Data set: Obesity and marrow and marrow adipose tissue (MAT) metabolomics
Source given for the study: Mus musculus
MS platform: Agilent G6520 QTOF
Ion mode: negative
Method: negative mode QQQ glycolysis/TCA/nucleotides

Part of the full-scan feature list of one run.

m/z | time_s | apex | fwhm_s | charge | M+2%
665.338 | 1141 | 1.0e3 | 58 | - | -
543.290 | 1141 | 9.2e2 | 8 | - | -
404.999 | 1141 | 8.5e2 | 11 | - | -
581.360 | 1141 | 8.1e2 | 12 | - | -
514.292 | 1142 | 1.1e3 | 4 | - | -
346.096 | 1142 | 8.0e2 | 12 | - | -
153.869 | 1142 | 7.9e2 | 7 | - | -
637.343 | 1143 | 1.4e3 | 47 | - | -
235.924 | 1143 | 1.1e3 | 74 | - | -
518.289 | 1143 | 9.7e2 | 12 | - | -
458.221 | 1143 | 9.1e2 | 10 | - | -
196.998 | 1143 | 8.8e2 | 49 | - | -
270.915 | 1144 | 1.2e3 | 10 | - | -
699.357 | 1144 | 1.0e3 | 171 | - | -
360.145 | 1144 | 9.7e2 | 26 | - | -
506.290 | 1144 | 9.3e2 | 8 | - | -
519.282 | 1144 | 8.9e2 | 36 | - | -
195.034 | 1144 | 8.3e2 | 8 | - | -
621.320 | 1144 | 8.0e2 | 23 | - | -
332.138 | 1145 | 9.8e2 | 7 | - | -
418.231 | 1146 | 1.5e3 | 120 | - | -
543.298 | 1146 | 1.0e3 | 10 | - | -
289.092 | 1146 | 8.5e2 | 10 | - | -
491.273 | 1147 | 1.6e3 | 15 | - | -
591.325 | 1147 | 9.9e2 | 13 | - | -
506.301 | 1149 | 9.2e2 | 13 | - | -
545.298 | 1149 | 8.7e2 | 18 | - | -
532.315 | 1150 | 1.3e3 | 52 | - | -
581.356 | 1150 | 9.2e2 | 16 | - | -
209.065 | 1150 | 8.9e2 | 17 | - | -
543.291 | 1150 | 7.8e2 | 14 | - | -
460.239 | 1151 | 1.4e3 | 74 | - | -
514.297 | 1151 | 1.2e3 | 52 | - | -
565.272 | 1151 | 1.0e3 | 26 | - | -
316.066 | 1152 | 1.6e3 | 134 | - | -
471.262 | 1152 | 1.3e3 | 31 | - | -
431.184 | 1152 | 9.6e2 | 16 | - | -
401.204 | 1153 | 8.2e2 | 20 | - | -
531.301 | 1154 | 1.4e3 | 24 | - | -
390.131 | 1154 | 1.1e3 | 52 | - | -
474.254 | 1155 | 1.1e3 | 9 | - | -
421.223 | 1155 | 1.0e3 | 23 | - | -
177.038 | 1155 | 8.6e2 | 14 | - | -
177.042 | 1156 | 1.0e3 | 28 | - | -
196.906 | 1156 | 8.7e2 | 41 | - | -
415.181 | 1156 | 8.3e2 | 30 | - | -
420.012 | 1158 | 1.7e3 | 14 | - | -
156.946 | 1158 | 9.6e2 | 43 | - | -
458.222 | 1158 | 9.5e2 | 4 | - | -
725.111 | 1159 | 9.2e2 | 7 | - | -
272.886 | 1160 | 1.8e3 | 13 | - | -
491.278 | 1161 | 1.4e3 | 20 | - | -
289.096 | 1161 | 1.1e3 | 11 | - | -
432.268 | 1161 | 8.5e2 | 8 | - | -
348.882 | 1162 | 1.2e3 | 37 | - | -
195.907 | 1162 | 9.4e2 | 13 | - | -
475.282 | 1163 | 1.0e3 | 11 | - | -
374.142 | 1163 | 8.4e2 | 31 | - | -
135.896 | 1164 | 1.0e3 | 24 | - | -
119.019 | 1164 | 1.0e3 | 21 | - | -
259.817 | 1164 | 8.7e2 | 14 | - | -
389.123 | 1165 | 1.4e3 | 45 | - | -
474.262 | 1165 | 1.1e3 | 7 | - | -
276.052 | 1166 | 1.7e3 | 17 | - | -
317.101 | 1166 | 1.6e3 | 20 | - | -
545.295 | 1166 | 1.1e3 | 50 | - | -
398.863 | 1166 | 8.4e2 | 13 | - | -
729.360 | 1166 | 8.4e2 | 62 | - | -
391.129 | 1166 | 7.8e2 | 17 | - | -
421.226 | 1167 | 1.4e3 | 24 | - | -
621.321 | 1167 | 1.1e3 | 18 | - | -
375.182 | 1167 | 8.8e2 | 22 | - | -
380.973 | 1167 | 8.2e2 | 7 | - | -
347.091 | 1168 | 1.8e3 | 47 | - | -
416.271 | 1168 | 9.9e2 | 43 | - | -
358.158 | 1168 | 9.7e2 | 34 | - | -
516.288 | 1169 | 1.2e3 | 85 | - | -
209.066 | 1169 | 1.0e3 | 20 | - | -
458.226 | 1169 | 9.3e2 | 37 | - | -
500.274 | 1169 | 8.5e2 | 24 | - | -
156.947 | 1170 | 1.0e3 | 28 | - | -
291.098 | 1170 | 9.7e2 | 8 | - | -
388.135 | 1171 | 1.8e3 | 67 | - | -
408.285 | 1171 | 1.1e3 | 67 | - | -
288.070 | 1171 | 1.0e3 | 40 | - | -
233.061 | 1172 | 1.4e3 | 35 | - | -
543.286 | 1172 | 8.5e2 | 9 | - | -
401.197 | 1172 | 8.1e2 | 11 | - | -
445.240 | 1173 | 1.4e3 | 12 | - | -
221.844 | 1173 | 1.1e3 | 30 | - | -
367.067 | 1173 | 9.9e2 | 9 | - | -
329.096 | 1174 | 1.6e3 | 92 | - | -
420.227 | 1174 | 9.2e2 | 64 | - | -
579.332 | 1175 | 1.2e3 | 71 | - | -
471.260 | 1175 | 1.2e3 | 23 | - | -
346.095 | 1175 | 9.3e2 | 10 | - | -
672.339 | 1175 | 8.7e2 | 80 | - | -
415.180 | 1175 | 8.1e2 | 8 | - | -
447.268 | 1176 | 1.2e3 | 63 | - | -
304.065 | 1176 | 1.2e3 | 115 | - | -
546.316 | 1176 | 1.2e3 | 138 | - | -
270.900 | 1176 | 1.1e3 | 12 | - | -
367.889 | 1176 | 9.9e2 | 61 | - | -
133.015 | 1176 | 9.7e2 | 9 | - | -
636.360 | 1176 | 8.6e2 | 39 | - | -
348.880 | 1177 | 1.3e3 | 53 | - | -
516.294 | 1177 | 1.2e3 | 20 | - | -
248.044 | 1177 | 1.0e3 | 14 | - | -
137.030 | 1177 | 7.9e2 | 6 | - | -
332.919 | 1178 | 1.7e3 | 95 | 1 | -
233.059 | 1178 | 1.4e3 | 15 | - | -
637.340 | 1178 | 1.3e3 | 31 | 1 | -
474.257 | 1178 | 1.2e3 | 5 | - | -
352.861 | 1178 | 1.1e3 | 144 | - | -
419.222 | 1178 | 1.1e3 | 13 | - | -
430.838 | 1178 | 8.3e2 | 37 | - | -
412.826 | 1178 | 8.1e2 | 30 | - | -
325.180 | 1178 | 7.8e2 | 27 | - | -
673.340 | 1179 | 1.1e3 | 7 | - | -
477.263 | 1180 | 1.1e3 | 7 | - | -
543.294 | 1180 | 9.5e2 | 31 | - | -
434.299 | 1182 | 1.4e3 | 38 | - | -
419.217 | 1182 | 1.2e3 | 19 | - | -
260.921 | 1182 | 1.2e3 | 90 | - | -
276.053 | 1182 | 9.7e2 | 21 | - | -
421.219 | 1183 | 8.3e2 | 33 | - | -
136.936 | 1184 | 1.4e3 | 61 | - | -
346.091 | 1184 | 8.3e2 | 31 | - | -
474.844 | 1185 | 1.1e3 | 26 | - | -
332.141 | 1185 | 8.1e2 | 11 | - | -
404.997 | 1185 | 7.9e2 | 54 | - | -
119.014 | 1186 | 1.2e3 | 15 | - | -
460.237 | 1186 | 1.1e3 | 35 | - | -
514.290 | 1186 | 9.6e2 | 26 | - | -
346.097 | 1186 | 7.9e2 | 30 | - | -
233.062 | 1187 | 1.2e3 | 43 | - | -
474.257 | 1187 | 9.9e2 | 13 | - | -
581.360 | 1187 | 8.2e2 | 10 | - | -
329.927 | 1187 | 8.1e2 | 40 | - | -
211.933 | 1188 | 1.6e3 | 148 | - | -
276.934 | 1188 | 1.6e3 | 138 | - | -
445.245 | 1189 | 1.3e3 | 25 | - | -
235.924 | 1189 | 1.1e3 | 71 | - | -
333.118 | 1189 | 7.8e2 | 8 | - | -
291.099 | 1190 | 8.3e2 | 16 | - | -
348.884 | 1191 | 1.1e3 | 12 | - | -
543.289 | 1191 | 9.6e2 | 10 | - | -
519.282 | 1191 | 9.3e2 | 9 | - | -
332.135 | 1191 | 7.8e2 | 10 | - | -
531.309 | 1192 | 1.4e3 | 18 | - | -
329.095 | 1192 | 1.3e3 | 35 | - | -
532.318 | 1192 | 1.2e3 | 54 | - | -
248.045 | 1192 | 1.0e3 | 5 | - | -
367.889 | 1193 | 8.7e2 | 30 | - | -
431.182 | 1193 | 7.8e2 | 28 | - | -
261.061 | 1194 | 9.4e2 | 5 | - | -
421.226 | 1194 | 8.0e2 | 10 | - | -
500.270 | 1194 | 7.8e2 | 13 | - | -
683.341 | 1195 | 8.8e2 | 41 | - | -
397.867 | 1196 | 1.1e3 | 85 | - | -
289.098 | 1196 | 9.4e2 | 9 | - | -
398.865 | 1197 | 9.9e2 | 35 | - | -
473.267 | 1198 | 1.6e3 | 7 | - | -
316.975 | 1199 | 1.4e3 | 10 | - | -
416.270 | 1199 | 1.1e3 | 105 | - | -
378.996 | 1199 | 8.9e2 | 11 | - | -
546.322 | 1199 | 8.1e2 | 7 | - | -
294.892 | 1200 | 1.4e3 | 32 | - | -
558.068 | 1200 | 1.3e3 | 83 | - | -
156.947 | 1200 | 1.1e3 | 81 | - | -
637.348 | 1200 | 9.9e2 | 5 | - | -
156.945 | 1201 | 1.1e3 | 8 | - | -
177.042 | 1201 | 9.6e2 | 38 | - | -
261.059 | 1202 | 1.0e3 | 48 | - | -
516.288 | 1204 | 1.0e3 | 23 | - | -
401.199 | 1204 | 8.3e2 | 15 | - | -
130.992 | 1204 | 7.9e2 | 12 | - | -
531.304 | 1206 | 1.1e3 | 33 | - | -
259.818 | 1206 | 7.9e2 | 43 | - | -
155.034 | 1207 | 1.3e3 | 10 | - | -
389.127 | 1208 | 1.0e3 | 20 | - | -
331.923 | 1208 | 8.5e2 | 102 | - | -
502.268 | 1209 | 1.4e3 | 25 | - | -
446.240 | 1209 | 1.3e3 | 42 | - | -
212.929 | 1209 | 1.2e3 | 6 | - | -
474.263 | 1209 | 1.1e3 | 26 | - | -
119.017 | 1209 | 1.0e3 | 29 | - | -
435.289 | 1209 | 9.1e2 | 8 | - | -
173.077 | 1209 | 8.0e2 | 101 | - | -
332.142 | 1209 | 7.9e2 | 29 | - | -
475.277 | 1210 | 8.4e2 | 8 | - | -
431.174 | 1211 | 1.0e3 | 9 | - | -
519.278 | 1212 | 8.8e2 | 8 | - | -
419.215 | 1213 | 1.1e3 | 27 | - | -
820.046 | 1216 | 1.3e3 | 9 | 1 | -
375.191 | 1219 | 7.9e2 | 10 | - | -
450.951 | 1220 | 1.6e3 | 12 | 1 | 24
87.010 | 1220 | 1.3e3 | 10 | - | -
416.104 | 1220 | 1.2e3 | 10 | - | -
410.084 | 1221 | 1.8e3 | 10 | - | -
199.046 | 1221 | 1.8e3 | 11 | - | -
152.047 | 1221 | 8.9e2 | 11 | - | -
180.991 | 1221 | 8.5e2 | 43 | - | -
85.031 | 1222 | 1.3e3 | 9 | - | -
456.970 | 1222 | 8.4e2 | 12 | - | -
117.020 | 1224 | 1.3e3 | 7 | - | -
297.827 | 1224 | 8.8e2 | 10 | - | -
119.020 | 1228 | 1.0e3 | 26 | - | -
341.035 | 1228 | 9.3e2 | 11 | - | -
519.284 | 1228 | 7.9e2 | 15 | - | -
500.272 | 1229 | 9.6e2 | 13 | - | -
372.866 | 1229 | 8.3e2 | 10 | - | -
491.266 | 1230 | 1.1e3 | 6 | - | -
412.829 | 1230 | 7.8e2 | 23 | - | -
152.987 | 1231 | 1.6e3 | 7 | - | -
579.329 | 1231 | 1.2e3 | 8 | - | -
661.375 | 1231 | 1.0e3 | 120 | - | -
304.066 | 1231 | 8.0e2 | 18 | - | -
445.255 | 1232 | 9.4e2 | 12 | - | -
356.997 | 1232 | 8.8e2 | 61 | - | -
259.925 | 1233 | 1.2e3 | 10 | - | -
475.282 | 1233 | 1.0e3 | 23 | - | -
177.042 | 1233 | 9.6e2 | 16 | - | -
184.987 | 1234 | 1.6e3 | 10 | - | -
474.262 | 1234 | 1.0e3 | 6 | - | -
331.919 | 1234 | 7.8e2 | 17 | - | -
490.285 | 1235 | 1.7e3 | 127 | - | -
378.993 | 1235 | 1.7e3 | 10 | - | -
212.931 | 1235 | 1.2e3 | 15 | - | -
248.047 | 1236 | 1.1e3 | 18 | - | -
253.015 | 1236 | 1.0e3 | 10 | - | -
390.255 | 1236 | 9.6e2 | 160 | - | -
288.065 | 1236 | 8.8e2 | 10 | - | -
128.036 | 1237 | 8.9e2 | 28 | - | -
332.136 | 1237 | 8.0e2 | 14 | - | -
317.095 | 1238 | 9.7e2 | 10 | - | -
532.312 | 1239 | 9.4e2 | 11 | - | -
365.892 | 1240 | 1.7e3 | 138 | - | -
491.272 | 1240 | 1.3e3 | 53 | - | -
519.278 | 1240 | 8.8e2 | 24 | - | -
275.107 | 1240 | 8.4e2 | 27 | - | -
517.284 | 1241 | 1.7e3 | 86 | - | -
531.306 | 1241 | 1.5e3 | 28 | - | -
403.001 | 1241 | 1.2e3 | 11 | - | -
579.333 | 1241 | 1.1e3 | 102 | - | -
360.144 | 1241 | 9.3e2 | 6 | - | -
506.297 | 1241 | 9.0e2 | 55 | - | -
544.303 | 1241 | 8.2e2 | 28 | - | -
301.019 | 1242 | 1.0e3 | 7 | - | -
502.268 | 1243 | 1.4e3 | 50 | - | -
275.026 | 1243 | 9.8e2 | 13 | - | -
418.230 | 1244 | 1.3e3 | 52 | - | -
284.269 | 1244 | 1.2e3 | 125 | - | -
256.238 | 1244 | 1.1e3 | 178 | - | -
460.238 | 1244 | 8.9e2 | 8 | - | -
475.279 | 1244 | 8.0e2 | 13 | - | -
304.062 | 1244 | 7.9e2 | 11 | - | -
194.911 | 1245 | 1.4e3 | 29 | - | -
663.347 | 1245 | 1.3e3 | 33 | - | -
445.244 | 1245 | 1.0e3 | 14 | - | -
329.926 | 1245 | 1.0e3 | 30 | - | -
389.123 | 1245 | 1.0e3 | 17 | - | -
531.296 | 1246 | 1.1e3 | 9 | - | -
214.917 | 1247 | 1.1e3 | 94 | - | -
256.236 | 1248 | 1.1e3 | 17 | - | -
435.289 | 1248 | 8.9e2 | 27 | - | -
617.348 | 1248 | 8.3e2 | 71 | - | -
397.867 | 1249 | 1.3e3 | 54 | - | -
288.068 | 1249 | 9.5e2 | 30 | - | -
486.257 | 1250 | 1.4e3 | 49 | - | -
253.017 | 1250 | 1.2e3 | 8 | - | -
637.340 | 1250 | 1.1e3 | 37 | - | -
248.051 | 1250 | 9.1e2 | 16 | - | -
485.269 | 1251 | 1.2e3 | 55 | - | -
532.319 | 1251 | 1.1e3 | 20 | - | -
460.236 | 1251 | 9.8e2 | 10 | - | -
516.288 | 1251 | 9.2e2 | 72 | - | -
250.981 | 1252 | 1.5e3 | 39 | - | -
235.922 | 1252 | 8.3e2 | 6 | - | -
59.015 | 1252 | 8.2e2 | 32 | - | -
390.130 | 1252 | 8.2e2 | 41 | - | -
360.147 | 1252 | 7.9e2 | 14 | - | -
402.999 | 1253 | 1.5e3 | 56 | - | -
419.216 | 1253 | 1.2e3 | 43 | - | -
270.910 | 1253 | 1.1e3 | 6 | - | -
317.098 | 1253 | 9.4e2 | 14 | - | -
477.270 | 1254 | 1.4e3 | 57 | - | -
388.135 | 1254 | 1.4e3 | 70 | - | -
331.924 | 1254 | 9.5e2 | 27 | - | -
729.360 | 1254 | 9.3e2 | 92 | - | -
472.252 | 1255 | 1.6e3 | 129 | - | -
176.047 | 1255 | 1.5e3 | 81 | - | -
446.239 | 1255 | 1.4e3 | 48 | - | -
389.128 | 1255 | 1.2e3 | 13 | - | -
276.936 | 1255 | 1.0e3 | 4 | - | -
209.065 | 1255 | 9.4e2 | 97 | - | -
276.052 | 1256 | 9.8e2 | 38 | - | -
681.351 | 1256 | 8.8e2 | 42 | - | -
500.275 | 1256 | 7.9e2 | 16 | - | -
663.347 | 1257 | 1.2e3 | 69 | - | -
235.926 | 1257 | 8.9e2 | 9 | - | -
371.872 | 1257 | 8.2e2 | 50 | - | -
605.349 | 1258 | 8.5e2 | 72 | - | -
288.070 | 1258 | 8.3e2 | 22 | - | -
474.255 | 1259 | 1.2e3 | 28 | - | -
212.932 | 1259 | 1.2e3 | 72 | - | -
119.016 | 1259 | 9.5e2 | 7 | - | -
419.276 | 1259 | 9.0e2 | 47 | - | -
348.879 | 1260 | 1.2e3 | 44 | - | -
253.020 | 1260 | 1.1e3 | 6 | - | -
527.279 | 1260 | 1.0e3 | 61 | - | -
275.025 | 1260 | 9.7e2 | 8 | - | -
434.299 | 1261 | 1.5e3 | 216 | - | -
250.978 | 1261 | 1.2e3 | 6 | - | -
304.065 | 1261 | 1.1e3 | 25 | - | -
341.037 | 1261 | 1.1e3 | 30 | - | -
418.231 | 1262 | 1.7e3 | 122 | - | -
248.045 | 1262 | 1.1e3 | 13 | - | -
543.294 | 1262 | 8.6e2 | 19 | - | -
326.024 | 1263 | 1.1e3 | 104 | - | -
665.336 | 1263 | 8.8e2 | 96 | - | -
531.303 | 1264 | 1.3e3 | 18 | - | -
475.274 | 1264 | 9.2e2 | 17 | - | -
544.303 | 1264 | 7.8e2 | 32 | - | -
329.095 | 1265 | 1.5e3 | 81 | - | -
221.845 | 1265 | 8.6e2 | 24 | - | -
697.352 | 1266 | 1.0e3 | 47 | - | -
532.323 | 1266 | 9.7e2 | 6 | - | -
460.240 | 1266 | 8.9e2 | 15 | - | -
476.317 | 1267 | 7.8e2 | 10 | - | -
499.284 | 1268 | 1.4e3 | 37 | - | -
464.268 | 1268 | 1.2e3 | 19 | - | -
389.124 | 1268 | 9.0e2 | 18 | - | -
288.067 | 1268 | 8.2e2 | 17 | - | -
367.888 | 1269 | 1.0e3 | 56 | - | -
506.301 | 1269 | 8.5e2 | 9 | - | -
545.299 | 1269 | 8.4e2 | 27 | - | -
500.268 | 1269 | 8.1e2 | 17 | - | -
270.901 | 1270 | 1.1e3 | 13 | - | -
636.363 | 1270 | 9.6e2 | 73 | - | -
514.293 | 1272 | 8.3e2 | 68 | - | -
446.246 | 1273 | 1.1e3 | 13 | - | -
156.942 | 1274 | 1.6e3 | 6 | - | -
119.017 | 1274 | 1.2e3 | 7 | - | -
532.318 | 1274 | 1.0e3 | 6 | - | -
400.912 | 1274 | 7.8e2 | 10 | - | -
272.886 | 1275 | 8.8e2 | 22 | - | -
284.266 | 1275 | 8.3e2 | 7 | - | -
276.934 | 1276 | 1.5e3 | 58 | - | -
194.909 | 1276 | 1.4e3 | 18 | - | -
475.287 | 1276 | 8.1e2 | 9 | - | -
673.344 | 1277 | 1.1e3 | 142 | - | -
168.989 | 1277 | 9.0e2 | 15 | - | -
514.299 | 1278 | 9.4e2 | 15 | - | -
313.912 | 1279 | 1.6e3 | 20 | - | -
515.284 | 1280 | 1.8e3 | 9 | - | -
249.977 | 1280 | 1.4e3 | 97 | - | -
284.271 | 1280 | 1.1e3 | 71 | - | -
460.236 | 1281 | 8.6e2 | 50 | - | -
211.934 | 1282 | 1.5e3 | 77 | - | -
248.049 | 1283 | 9.5e2 | 30 | - | -
194.909 | 1284 | 1.5e3 | 27 | - | -
483.983 | 1286 | 9.9e2 | 11 | - | -
276.049 | 1286 | 8.1e2 | 17 | - | -
261.059 | 1287 | 1.0e3 | 43 | - | -
326.022 | 1287 | 8.6e2 | 8 | - | -
681.350 | 1287 | 8.5e2 | 16 | - | -
331.107 | 1288 | 1.1e3 | 49 | - | -
408.284 | 1288 | 1.0e3 | 108 | - | -
445.254 | 1289 | 9.2e2 | 21 | - | -
637.348 | 1290 | 1.2e3 | 32 | - | -
348.887 | 1290 | 8.5e2 | 7 | - | -
446.245 | 1291 | 1.3e3 | 8 | - | -
316.066 | 1291 | 1.3e3 | 72 | - | -
516.281 | 1291 | 1.0e3 | 9 | - | -
435.285 | 1291 | 9.2e2 | 51 | - | -
233.060 | 1292 | 1.0e3 | 13 | - | -
356.995 | 1292 | 8.9e2 | 10 | - | -
177.043 | 1292 | 7.9e2 | 6 | - | -
261.062 | 1293 | 9.7e2 | 8 | - | -
368.887 | 1293 | 8.0e2 | 68 | - | -
329.927 | 1294 | 8.2e2 | 15 | - | -
347.091 | 1295 | 1.6e3 | 32 | - | -
605.349 | 1295 | 8.3e2 | 37 | - | -
311.171 | 1296 | 1.5e3 | 11 | - | -
445.243 | 1296 | 1.1e3 | 10 | - | -
331.922 | 1296 | 1.1e3 | 52 | - | -
637.341 | 1296 | 1.1e3 | 13 | - | -
299.821 | 1296 | 8.0e2 | 8 | - | -
311.174 | 1297 | 1.6e3 | 8 | - | -
250.981 | 1297 | 1.2e3 | 36 | - | -
419.217 | 1297 | 1.1e3 | 22 | - | -
297.158 | 1297 | 1.0e3 | 8 | - | -
276.052 | 1297 | 9.3e2 | 33 | - | -
325.185 | 1297 | 1.3e3 | 9 | - | -
270.899 | 1297 | 9.3e2 | 9 | - | -
348.882 | 1298 | 1.1e3 | 15 | - | -
474.254 | 1298 | 1.0e3 | 15 | - | -
499.283 | 1299 | 1.3e3 | 31 | - | -
402.999 | 1299 | 1.3e3 | 124 | - | -
